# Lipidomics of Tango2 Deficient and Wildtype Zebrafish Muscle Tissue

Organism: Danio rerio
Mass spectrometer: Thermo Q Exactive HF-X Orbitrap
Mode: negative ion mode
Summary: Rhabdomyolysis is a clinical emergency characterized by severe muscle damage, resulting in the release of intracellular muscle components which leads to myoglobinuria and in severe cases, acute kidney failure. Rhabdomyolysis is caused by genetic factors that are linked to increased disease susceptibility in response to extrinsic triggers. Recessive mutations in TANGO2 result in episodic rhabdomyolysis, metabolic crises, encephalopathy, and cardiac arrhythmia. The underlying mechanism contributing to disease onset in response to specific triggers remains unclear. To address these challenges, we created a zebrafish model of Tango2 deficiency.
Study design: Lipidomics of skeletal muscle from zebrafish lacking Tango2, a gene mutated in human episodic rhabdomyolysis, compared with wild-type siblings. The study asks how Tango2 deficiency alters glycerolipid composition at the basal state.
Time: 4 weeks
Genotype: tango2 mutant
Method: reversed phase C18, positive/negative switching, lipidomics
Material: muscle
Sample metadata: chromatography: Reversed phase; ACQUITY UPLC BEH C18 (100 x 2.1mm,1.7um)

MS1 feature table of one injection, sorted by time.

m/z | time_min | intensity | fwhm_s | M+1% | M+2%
1462.128 | 11.38 | 8.7e5 | 5 | - | -
886.558 | 11.38 | 7.3e5 | 10 | - | -
1579.169 | 11.38 | 6.9e5 | 10 | - | -
634.543 | 11.38 | 4.4e5 | 10 | - | -
866.631 | 11.40 | 3.4e6 | 8 | 51 | -
1568.190 | 11.40 | 3.1e6 | 5 | 76 | 91
744.595 | 11.40 | 2.9e6 | 5 | - | -
1646.234 | 11.40 | 2.8e6 | 6 | 114 | 48
1582.180 | 11.40 | 2.3e6 | 5 | 61 | 68
1488.144 | 11.40 | 2.0e6 | 9 | 83 | 72
1586.183 | 11.40 | 1.5e6 | 6 | 28 | -
1576.163 | 11.40 | 1.4e6 | 9 | 102 | -
283.265 | 11.40 | 1.4e6 | 10 | - | -
1566.186 | 11.40 | 1.3e6 | 13 | 105 | -
1580.171 | 11.40 | 1.3e6 | 8 | 71 | -
1544.167 | 11.40 | 1.2e6 | 5 | 118 | -
1519.156 | 11.40 | 1.1e6 | 8 | - | -
1556.166 | 11.40 | 9.2e5 | 9 | 66 | -
1541.174 | 11.40 | 7.8e5 | 10 | 64 | -
309.280 | 11.40 | 4.3e5 | 5 | - | -
717.680 | 11.40 | 4.2e5 | 18 | - | -
223.028 | 11.40 | 4.1e5 | 23 | - | -
1103.761 | 11.42 | 3.2e6 | 13 | - | -
281.249 | 11.42 | 2.9e6 | 8 | 24 | -
1514.156 | 11.42 | 2.5e6 | 8 | 109 | 75
1688.207 | 11.42 | 1.4e6 | 5 | 90 | -
1019.544 | 11.42 | 1.4e6 | 8 | 67 | -
508.341 | 11.42 | 1.2e6 | 8 | - | -
1639.209 | 11.42 | 6.5e5 | 11 | - | -
1563.157 | 11.42 | 5.6e5 | 10 | - | -
370.993 | 11.42 | 4.9e5 | 46 | - | -
1617.258 | 11.44 | 2.9e6 | 8 | 77 | 50
218.862 | 11.44 | 2.5e6 | 14 | - | -
1610.192 | 11.44 | 1.6e6 | 8 | 118 | 91
833.044 | 11.44 | 1.6e6 | 8 | - | -
848.648 | 11.44 | 1.3e6 | 9 | - | -
1672.242 | 11.44 | 1.1e6 | 6 | 89 | -
946.588 | 11.44 | 8.2e5 | 9 | 60 | -
1560.198 | 11.44 | 7.5e5 | 5 | 126 | -
891.601 | 11.44 | 5.4e5 | 9 | - | -
817.649 | 11.47 | 2.4e6 | 6 | - | -
1564.167 | 11.47 | 2.3e6 | 8 | 60 | -
647.637 | 11.47 | 2.2e6 | 6 | 45 | 30
916.678 | 11.47 | 2.1e6 | 5 | - | -
800.614 | 11.47 | 1.9e6 | 13 | 49 | -
1279.826 | 11.47 | 1.7e6 | 6 | - | -
880.621 | 11.47 | 1.3e6 | 6 | - | -
854.676 | 11.47 | 1.3e6 | 5 | - | -
842.635 | 11.47 | 1.2e6 | 8 | - | -
863.523 | 11.47 | 1.1e6 | 32 | - | -
761.705 | 11.47 | 6.0e5 | 23 | - | -
451.019 | 11.47 | 3.4e5 | 48 | - | -
757.625 | 11.49 | 2.4e6 | 6 | 64 | -
824.622 | 11.49 | 2.0e6 | 9 | 41 | -
890.642 | 11.49 | 1.8e6 | 5 | - | -
861.640 | 11.49 | 1.8e6 | 6 | - | -
790.579 | 11.49 | 1.8e6 | 5 | 54 | -
976.683 | 11.49 | 1.7e6 | 10 | 83 | -
453.432 | 11.49 | 1.4e6 | 6 | - | -
1643.277 | 11.49 | 1.2e6 | 6 | - | -
624.560 | 11.49 | 7.1e5 | 5 | - | -
1575.191 | 11.49 | 6.3e5 | 6 | - | -
758.537 | 11.49 | 5.1e5 | 36 | - | -
816.623 | 11.51 | 2.7e6 | 9 | - | -
677.647 | 11.51 | 2.3e6 | 5 | 37 | -
880.572 | 11.51 | 2.2e6 | 6 | 51 | -
1573.222 | 11.51 | 1.9e6 | 5 | - | -
1535.193 | 11.51 | 1.5e6 | 8 | 85 | -
349.275 | 11.51 | 1.4e6 | 10 | - | -
793.601 | 11.51 | 1.3e6 | 4 | - | -
999.519 | 11.51 | 9.2e5 | 5 | - | -
828.661 | 11.51 | 8.4e5 | 6 | - | -
1585.207 | 11.51 | 8.2e5 | 5 | - | -
844.551 | 11.51 | 7.9e5 | 5 | - | -
1549.199 | 11.51 | 7.1e5 | 9 | - | -
702.517 | 11.51 | 6.9e5 | 27 | - | -
627.534 | 11.51 | 6.4e5 | 5 | - | -
590.554 | 11.51 | 6.2e5 | 8 | - | -
600.514 | 11.53 | 2.6e6 | 8 | 42 | 41
822.652 | 11.53 | 1.7e6 | 5 | 46 | -
729.564 | 11.53 | 1.1e6 | 11 | - | -
920.642 | 11.53 | 9.3e5 | 5 | - | -
828.577 | 11.53 | 7.1e5 | 10 | - | -
762.709 | 11.53 | 4.1e5 | 6 | - | -
415.018 | 11.53 | 2.6e5 | 9 | - | -
864.629 | 11.55 | 1.5e6 | 5 | - | -
911.660 | 11.55 | 1.4e6 | 14 | - | -
934.658 | 11.55 | 1.4e6 | 9 | - | -
814.643 | 11.55 | 6.4e5 | 5 | - | -
662.575 | 11.55 | 6.1e5 | 6 | - | -
852.574 | 11.55 | 4.6e5 | 14 | - | -
751.550 | 11.55 | 3.9e5 | 12 | - | -
1079.710 | 11.57 | 2.5e6 | 6 | 60 | -
1130.708 | 11.57 | 2.3e6 | 6 | 69 | -
902.643 | 11.57 | 1.1e6 | 10 | - | -
1504.192 | 11.57 | 9.3e5 | 6 | 43 | -
1559.175 | 11.57 | 7.7e5 | 8 | - | -
819.599 | 11.57 | 7.5e5 | 13 | - | -
861.549 | 11.57 | 3.1e5 | 15 | - | -
795.577 | 11.59 | 3.4e6 | 8 | - | -
733.710 | 11.59 | 1.8e6 | 8 | 64 | -
218.867 | 11.59 | 1.6e6 | 18 | - | -
1114.737 | 11.59 | 1.1e6 | 4 | - | -
1249.656 | 11.59 | 7.1e5 | 5 | 82 | -
381.134 | 11.59 | 6.3e5 | 43 | - | -
878.501 | 11.59 | 5.6e5 | 33 | - | -
826.562 | 11.59 | 5.5e5 | 31 | - | -
761.518 | 11.59 | 4.9e5 | 31 | - | -
395.390 | 11.59 | 4.8e5 | 8 | - | -
440.997 | 11.59 | 2.9e5 | 13 | - | -
931.492 | 11.61 | 2.5e6 | 6 | 57 | -
1532.167 | 11.61 | 1.5e6 | 8 | 77 | 38
881.680 | 11.61 | 1.4e6 | 6 | - | -
780.638 | 11.61 | 1.4e6 | 6 | - | -
826.643 | 11.61 | 1.2e6 | 6 | 56 | -
844.482 | 11.61 | 1.2e6 | 6 | 57 | -
890.489 | 11.61 | 9.0e5 | 5 | - | -
924.649 | 11.61 | 8.5e5 | 10 | - | -
856.572 | 11.61 | 6.9e5 | 44 | - | -
858.534 | 11.61 | 6.8e5 | 8 | 63 | -
480.310 | 11.61 | 6.6e5 | 5 | - | -
1184.727 | 11.61 | 5.3e5 | 33 | - | -
387.025 | 11.61 | 4.3e5 | 31 | - | -
690.542 | 11.61 | 4.1e5 | 11 | - | -
813.073 | 11.61 | 3.7e5 | 10 | - | -
1555.219 | 11.61 | 3.7e5 | 10 | 137 | -
281.249 | 11.64 | 2.2e6 | 6 | - | -
1249.817 | 11.64 | 2.0e6 | 6 | 82 | 33
821.657 | 11.64 | 1.5e6 | 10 | - | -
908.644 | 11.64 | 1.4e6 | 8 | - | -
1544.222 | 11.64 | 1.1e6 | 6 | 47 | -
850.636 | 11.64 | 1.1e6 | 8 | 59 | -
695.548 | 11.64 | 1.0e6 | 12 | 47 | -
802.517 | 11.64 | 9.9e5 | 9 | - | -
889.485 | 11.64 | 8.9e5 | 6 | - | -
829.534 | 11.64 | 7.7e5 | 8 | - | -
1547.184 | 11.64 | 7.6e5 | 9 | - | -
1460.111 | 11.64 | 6.7e5 | 5 | - | -
912.664 | 11.64 | 6.0e5 | 13 | - | -
828.522 | 11.64 | 5.6e5 | 9 | - | -
804.518 | 11.64 | 4.2e5 | 8 | - | -
1610.213 | 11.64 | 4.0e5 | 6 | - | -
910.658 | 11.66 | 2.5e6 | 13 | - | -
1567.221 | 11.66 | 2.4e6 | 5 | 101 | 48
688.590 | 11.66 | 2.0e6 | 6 | 58 | -
723.581 | 11.66 | 8.8e5 | 17 | - | -
846.083 | 11.66 | 3.7e5 | 8 | - | -
361.009 | 11.66 | 3.4e5 | 20 | - | -
367.035 | 11.66 | 3.3e5 | 6 | - | -
703.518 | 11.66 | 2.8e5 | 14 | - | -
754.623 | 11.68 | 2.3e6 | 6 | 54 | -
1149.804 | 11.68 | 2.1e6 | 8 | 71 | 22
800.628 | 11.68 | 2.0e6 | 6 | 51 | -
642.585 | 11.68 | 1.5e6 | 6 | 48 | -
766.578 | 11.68 | 1.3e6 | 8 | - | -
790.600 | 11.68 | 1.3e6 | 5 | - | -
936.675 | 11.68 | 1.1e6 | 12 | 68 | -
988.735 | 11.68 | 1.0e6 | 5 | - | -
853.665 | 11.68 | 8.9e5 | 5 | - | -
1517.206 | 11.68 | 8.4e5 | 5 | 109 | -
729.620 | 11.68 | 7.5e5 | 16 | - | -
1183.723 | 11.68 | 7.3e5 | 43 | - | -
885.553 | 11.68 | 5.0e5 | 34 | - | -
311.169 | 11.68 | 3.0e5 | 21 | - | -
701.513 | 11.70 | 1.9e6 | 51 | - | -
691.663 | 11.70 | 9.6e5 | 9 | - | -
636.560 | 11.70 | 7.7e5 | 6 | - | -
590.553 | 11.70 | 6.7e5 | 6 | - | -
661.653 | 11.70 | 4.6e5 | 28 | - | -
856.515 | 11.70 | 3.5e5 | 10 | - | -
620.564 | 11.70 | 3.3e5 | 8 | - | -
815.668 | 11.72 | 3.2e6 | 7 | - | -
1335.856 | 11.72 | 2.2e6 | 7 | 86 | 36
563.554 | 11.72 | 2.2e6 | 9 | 33 | -
731.695 | 11.72 | 1.7e6 | 12 | 48 | -
872.643 | 11.72 | 1.6e6 | 14 | 52 | -
749.705 | 11.72 | 1.3e6 | 10 | 51 | -
771.640 | 11.72 | 1.3e6 | 7 | - | -
599.531 | 11.72 | 1.1e6 | 7 | 30 | -
831.666 | 11.72 | 9.4e5 | 12 | - | -
862.601 | 11.72 | 9.2e5 | 9 | - | -
648.559 | 11.72 | 8.5e5 | 7 | - | -
602.553 | 11.72 | 8.0e5 | 5 | - | -
886.643 | 11.72 | 6.3e5 | 8 | - | -
735.585 | 11.72 | 5.7e5 | 48 | - | -
836.596 | 11.72 | 4.6e5 | 7 | - | -
812.622 | 11.72 | 4.5e5 | 16 | - | -
1552.226 | 11.72 | 4.3e5 | 9 | - | -
654.585 | 11.72 | 4.1e5 | 5 | - | -
832.516 | 11.72 | 3.3e5 | 20 | - | -
878.600 | 11.72 | 3.1e5 | 13 | - | -
612.559 | 11.74 | 2.0e6 | 7 | 40 | -
578.553 | 11.74 | 1.8e6 | 14 | 37 | -
566.554 | 11.74 | 1.6e6 | 7 | 42 | -
625.563 | 11.74 | 9.5e5 | 5 | - | -
1465.974 | 11.74 | 5.4e5 | 38 | - | -
782.536 | 11.74 | 5.2e5 | 21 | - | -
602.530 | 11.74 | 4.7e5 | 5 | - | -
813.625 | 11.74 | 4.0e5 | 12 | - | -
724.584 | 11.74 | 3.7e5 | 14 | - | -
626.549 | 11.74 | 3.5e5 | 7 | - | -
839.090 | 11.74 | 3.3e5 | 10 | - | -
266.987 | 11.74 | 2.7e5 | 13 | - | -
960.674 | 11.77 | 3.1e6 | 7 | 65 | 35
816.616 | 11.77 | 3.1e6 | 7 | - | -
740.563 | 11.77 | 2.1e6 | 16 | 49 | -
756.594 | 11.77 | 1.7e6 | 7 | - | -
797.657 | 11.77 | 1.7e6 | 5 | - | -
857.679 | 11.77 | 1.6e6 | 7 | 66 | -
900.653 | 11.77 | 1.2e6 | 7 | 59 | -
974.669 | 11.77 | 9.7e5 | 7 | 78 | -
763.612 | 11.77 | 6.9e5 | 8 | - | -
715.700 | 11.77 | 4.0e5 | 18 | - | -
1596.245 | 11.77 | 3.4e5 | 11 | - | -
1309.840 | 11.79 | 2.6e6 | 8 | 74 | -
732.558 | 11.79 | 2.4e6 | 8 | 45 | -
849.674 | 11.79 | 1.6e6 | 7 | 58 | -
805.593 | 11.79 | 1.6e6 | 13 | - | -
789.654 | 11.79 | 1.5e6 | 7 | 56 | -
930.694 | 11.79 | 1.0e6 | 12 | 64 | -
772.639 | 11.79 | 1.0e6 | 10 | 56 | -
958.670 | 11.79 | 9.8e5 | 5 | - | -
789.737 | 11.79 | 7.0e5 | 33 | - | -
933.709 | 11.79 | 6.4e5 | 7 | - | -
938.665 | 11.79 | 6.4e5 | 9 | - | -
725.644 | 11.79 | 4.5e5 | 94 | - | -
553.841 | 11.79 | 3.2e5 | 12 | - | -
827.565 | 11.79 | 2.8e5 | 14 | - | -
879.654 | 11.81 | 2.4e6 | 12 | 50 | -
878.651 | 11.81 | 2.4e6 | 7 | - | -
863.539 | 11.81 | 1.0e6 | 16 | - | -
898.658 | 11.81 | 7.1e5 | 11 | 53 | -
656.586 | 11.81 | 6.7e5 | 7 | - | -
662.611 | 11.81 | 6.1e5 | 5 | - | -
709.564 | 11.81 | 5.6e5 | 26 | 46 | -
800.549 | 11.81 | 4.3e5 | 34 | - | -
873.690 | 11.81 | 3.9e5 | 11 | - | -
804.634 | 11.81 | 2.7e5 | 9 | - | -
826.601 | 11.83 | 3.0e6 | 7 | 54 | -
780.591 | 11.83 | 2.8e6 | 13 | 47 | -
934.658 | 11.83 | 2.7e6 | 9 | 56 | -
820.594 | 11.83 | 1.8e6 | 5 | - | -
888.680 | 11.83 | 1.7e6 | 7 | 58 | -
747.725 | 11.83 | 1.2e6 | 16 | 59 | -
829.608 | 11.83 | 1.0e6 | 8 | - | -
874.639 | 11.83 | 8.3e5 | 8 | - | -
905.672 | 11.83 | 6.4e5 | 7 | - | -
717.563 | 11.83 | 5.8e5 | 23 | - | -
824.547 | 11.83 | 3.4e5 | 15 | - | -
666.608 | 11.83 | 3.2e5 | 5 | - | -
745.711 | 11.85 | 2.5e6 | 11 | 53 | -
792.617 | 11.85 | 2.3e6 | 7 | 47 | -
624.560 | 11.85 | 1.9e6 | 7 | - | -
1570.226 | 11.85 | 1.9e6 | 5 | 85 | 44
864.577 | 11.85 | 1.8e6 | 8 | - | -
732.595 | 11.85 | 1.2e6 | 7 | 63 | -
1569.237 | 11.85 | 1.2e6 | 5 | - | -
848.604 | 11.85 | 1.1e6 | 5 | 48 | -
592.313 | 11.85 | 9.1e5 | 7 | 45 | 65
421.406 | 11.85 | 8.0e5 | 11 | - | -
349.276 | 11.85 | 7.8e5 | 7 | - | -
790.581 | 11.85 | 7.5e5 | 9 | - | -
988.707 | 11.85 | 7.4e5 | 7 | 51 | -
886.624 | 11.85 | 6.6e5 | 8 | - | -
836.629 | 11.85 | 6.6e5 | 5 | - | -
1289.853 | 11.85 | 6.0e5 | 7 | - | -
794.075 | 11.85 | 4.4e5 | 18 | - | -
854.551 | 11.85 | 4.2e5 | 7 | - | -
888.630 | 11.85 | 2.7e5 | 13 | - | -
865.579 | 11.88 | 1.6e6 | 9 | 44 | -
828.659 | 11.88 | 1.6e6 | 5 | - | -
647.637 | 11.88 | 1.5e6 | 9 | 53 | -
808.599 | 11.88 | 1.5e6 | 8 | - | -
768.639 | 11.88 | 9.2e5 | 13 | - | -
1466.915 | 11.88 | 7.7e5 | 5 | 88 | -
1614.257 | 11.88 | 7.0e5 | 8 | 83 | -
614.530 | 11.88 | 4.8e5 | 13 | - | -
819.081 | 11.88 | 4.4e5 | 132 | - | -
742.577 | 11.88 | 3.8e5 | 12 | - | -
560.042 | 11.88 | 3.7e5 | 22 | - | -
839.645 | 11.88 | 3.7e5 | 13 | - | -
820.518 | 11.88 | 3.2e5 | 20 | - | -
1131.792 | 11.90 | 2.2e6 | 12 | 72 | 24
942.676 | 11.90 | 1.9e6 | 5 | 73 | -
777.737 | 11.90 | 1.3e6 | 8 | 43 | -
493.464 | 11.90 | 1.2e6 | 7 | 42 | -
826.681 | 11.90 | 9.8e5 | 8 | 67 | -
201.802 | 11.90 | 7.4e5 | 16 | - | -
872.687 | 11.90 | 6.6e5 | 5 | - | -
814.645 | 11.90 | 6.4e5 | 11 | - | -
808.516 | 11.90 | 5.0e5 | 52 | - | -
608.565 | 11.92 | 3.0e6 | 7 | - | -
763.722 | 11.92 | 9.7e5 | 13 | 53 | -
804.377 | 11.92 | 6.4e5 | 5 | - | -
644.541 | 11.92 | 5.4e5 | 5 | - | -
845.654 | 11.92 | 4.2e5 | 7 | - | -
846.082 | 11.92 | 3.2e5 | 11 | - | -
799.605 | 11.94 | 2.0e6 | 12 | - | -
889.707 | 11.94 | 1.8e6 | 7 | - | -
829.686 | 11.94 | 1.5e6 | 5 | - | -
754.360 | 11.94 | 1.5e6 | 8 | 38 | 87
1179.817 | 11.94 | 9.9e5 | 7 | 62 | -
946.669 | 11.94 | 7.8e5 | 9 | 48 | -
1502.200 | 11.94 | 5.3e5 | 8 | - | -
640.590 | 11.94 | 5.1e5 | 11 | - | -
794.656 | 11.94 | 4.5e5 | 12 | - | -
479.484 | 11.94 | 4.3e5 | 22 | - | -
309.174 | 11.94 | 3.9e5 | 68 | - | -
859.780 | 11.94 | 3.4e5 | 9 | - | -
249.978 | 11.94 | 3.1e5 | 15 | - | -
837.093 | 11.94 | 2.7e5 | 12 | - | -
759.643 | 11.96 | 2.1e6 | 7 | 42 | -
819.668 | 11.96 | 1.9e6 | 5 | 51 | -
1458.129 | 11.96 | 1.5e6 | 5 | 122 | 67
626.575 | 11.96 | 1.3e6 | 5 | 46 | -
813.544 | 11.96 | 1.1e6 | 8 | - | -
801.668 | 11.96 | 1.0e6 | 7 | - | -
781.581 | 11.96 | 9.9e5 | 5 | - | -
846.672 | 11.96 | 9.9e5 | 5 | - | -
580.569 | 11.96 | 9.0e5 | 4 | - | -
782.374 | 11.96 | 8.4e5 | 8 | - | -
780.376 | 11.96 | 8.4e5 | 8 | - | -
838.639 | 11.96 | 5.3e5 | 16 | - | -
829.768 | 11.96 | 5.1e5 | 12 | - | -
847.778 | 11.96 | 5.1e5 | 48 | 57 | -
805.768 | 11.96 | 4.9e5 | 11 | - | -
831.784 | 11.96 | 4.8e5 | 24 | - | -
842.552 | 11.96 | 4.2e5 | 8 | - | -
527.449 | 11.96 | 4.0e5 | 5 | - | -
699.500 | 11.96 | 3.7e5 | 15 | - | -
792.593 | 11.96 | 3.2e5 | 9 | - | -
471.025 | 11.96 | 2.9e5 | 16 | - | -
815.792 | 11.96 | 2.8e5 | 9 | - | -
840.573 | 11.96 | 2.4e5 | 17 | - | -
817.768 | 11.96 | 2.4e5 | 8 | - | -
920.652 | 11.99 | 3.2e6 | 7 | 51 | 22
796.551 | 11.99 | 3.2e6 | 7 | 47 | -
863.692 | 11.99 | 1.8e6 | 5 | 51 | -
803.669 | 11.99 | 1.4e6 | 7 | 41 | -
936.674 | 11.99 | 1.2e6 | 8 | - | -
915.497 | 11.99 | 1.2e6 | 7 | 68 | -
281.249 | 11.99 | 1.2e6 | 8 | - | -
1038.720 | 11.99 | 1.1e6 | 9 | 82 | -
803.752 | 11.99 | 1.1e6 | 16 | 49 | -
1545.209 | 11.99 | 1.1e6 | 5 | 58 | -
640.546 | 11.99 | 9.4e5 | 7 | 34 | -
464.316 | 11.99 | 7.9e5 | 8 | - | -
819.748 | 11.99 | 5.8e5 | 13 | - | -
845.800 | 11.99 | 4.5e5 | 9 | - | -
864.536 | 11.99 | 4.3e5 | 16 | - | -
446.305 | 11.99 | 3.7e5 | 5 | - | -
1075.080 | 11.99 | 3.2e5 | 12 | - | -
736.588 | 11.99 | 3.1e5 | 13 | - | -
762.602 | 11.99 | 3.0e5 | 9 | - | -
753.543 | 11.99 | 3.0e5 | 22 | - | -
440.997 | 11.99 | 3.0e5 | 8 | - | -
494.107 | 11.99 | 2.9e5 | 13 | - | -
624.596 | 12.01 | 3.0e6 | 8 | 41 | -
902.696 | 12.01 | 1.5e6 | 8 | 62 | -
670.602 | 12.01 | 1.3e6 | 5 | 48 | -
919.680 | 12.01 | 8.1e5 | 5 | - | -
1185.738 | 12.01 | 7.5e5 | 30 | 50 | -
903.650 | 12.01 | 6.7e5 | 10 | - | -
876.629 | 12.01 | 5.7e5 | 5 | - | -
660.573 | 12.01 | 5.3e5 | 5 | - | -
833.762 | 12.01 | 3.7e5 | 9 | - | -
1235.753 | 12.01 | 3.6e5 | 9 | - | -
341.004 | 12.01 | 3.6e5 | 24 | - | -
930.674 | 12.03 | 1.7e6 | 5 | 61 | -
1016.730 | 12.03 | 1.7e6 | 7 | 80 | -
822.649 | 12.03 | 1.5e6 | 5 | - | -
877.631 | 12.03 | 1.1e6 | 7 | 53 | -
850.613 | 12.03 | 8.3e5 | 11 | - | -
851.615 | 12.03 | 8.0e5 | 8 | - | -
918.675 | 12.03 | 8.0e5 | 5 | - | -
759.727 | 12.03 | 6.2e5 | 15 | 61 | -
921.172 | 12.03 | 5.2e5 | 42 | - | -
531.800 | 12.03 | 2.8e5 | 24 | - | -
804.579 | 12.05 | 1.5e6 | 54 | - | -
811.609 | 12.05 | 1.1e6 | 14 | - | -
1541.241 | 12.05 | 8.6e5 | 9 | 120 | 84
705.564 | 12.05 | 7.1e5 | 7 | - | -
1081.728 | 12.05 | 4.7e5 | 8 | - | -
762.509 | 12.05 | 3.2e5 | 34 | - | -
385.010 | 12.05 | 2.4e5 | 16 | - | -
893.668 | 12.07 | 3.2e6 | 9 | 47 | 19
1689.360 | 12.07 | 1.6e6 | 5 | 85 | -
218.860 | 12.07 | 1.0e6 | 12 | - | -
1044.614 | 12.07 | 8.9e5 | 8 | - | -
1647.308 | 12.07 | 7.6e5 | 5 | - | -
650.610 | 12.07 | 5.5e5 | 18 | - | -
1601.225 | 12.07 | 5.4e5 | 8 | - | -
880.597 | 12.07 | 5.1e5 | 10 | - | -
461.003 | 12.07 | 3.6e5 | 21 | - | -
298.994 | 12.07 | 2.3e5 | 9 | - | -
849.652 | 12.10 | 2.1e6 | 13 | 45 | -
909.694 | 12.10 | 1.8e6 | 7 | 51 | -
990.713 | 12.10 | 1.5e6 | 8 | 62 | -
713.622 | 12.10 | 1.1e6 | 9 | 38 | -
971.657 | 12.10 | 9.6e5 | 5 | 75 | -
